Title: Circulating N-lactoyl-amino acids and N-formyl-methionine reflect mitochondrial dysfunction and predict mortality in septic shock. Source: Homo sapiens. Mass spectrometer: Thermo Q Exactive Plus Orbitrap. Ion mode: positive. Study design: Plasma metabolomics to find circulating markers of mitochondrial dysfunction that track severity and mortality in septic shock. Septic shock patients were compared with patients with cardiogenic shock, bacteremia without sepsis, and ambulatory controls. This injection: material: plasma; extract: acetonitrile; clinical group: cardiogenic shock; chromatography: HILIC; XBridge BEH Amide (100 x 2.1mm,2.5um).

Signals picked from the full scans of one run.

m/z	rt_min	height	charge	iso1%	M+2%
132.077	11.36	1.2e4	-	-	-
265.116	11.36	1.0e4	-	-	-
284.889	11.36	1.0e4	-	-	-
125.082	11.36	8.5e3	-	-	-
246.933	11.39	1.9e4	-	-	-
138.058	11.39	1.8e4	-	-	-
183.102	11.39	1.4e4	-	-	-
279.093	11.39	1.3e4	-	-	-
107.060	11.39	1.2e4	-	-	-
221.925	11.41	1.3e4	-	-	-
149.931	11.41	1.2e4	-	-	-
104.107	11.41	1.2e4	-	-	-
120.048	11.41	1.1e4	-	-	-
100.059	11.41	9.9e3	-	-	-
148.060	11.41	9.8e3	-	-	-
424.858	11.41	9.8e3	-	-	-
150.091	11.41	9.3e3	-	-	-
136.112	11.41	9.2e3	-	-	-
296.046	11.41	8.8e3	-	-	-
258.980	11.43	1.3e4	-	-	-
84.064	11.43	9.3e3	-	-	-
140.046	11.43	9.1e3	-	-	-
156.948	11.43	8.9e3	-	-	-
294.154	11.45	1.2e4	-	-	-
171.113	11.45	1.0e4	-	-	-
277.199	11.45	8.0e3	-	-	-
151.087	11.47	1.2e4	-	-	-
166.097	11.47	9.7e3	-	-	-
292.127	11.47	8.8e3	-	-	-
278.881	11.47	7.7e3	-	-	-
368.002	11.50	1.1e4	-	-	-
200.059	11.52	9.8e3	-	-	-
213.073	11.54	2.1e4	-	-	-
143.070	11.54	1.0e4	-	-	-
280.162	11.54	9.9e3	-	-	-
138.091	11.54	9.9e3	-	-	-
403.151	11.54	9.2e3	-	-	-
142.050	11.54	7.8e3	-	-	-
188.128	11.58	1.3e4	-	-	-
183.975	11.58	1.0e4	-	-	-
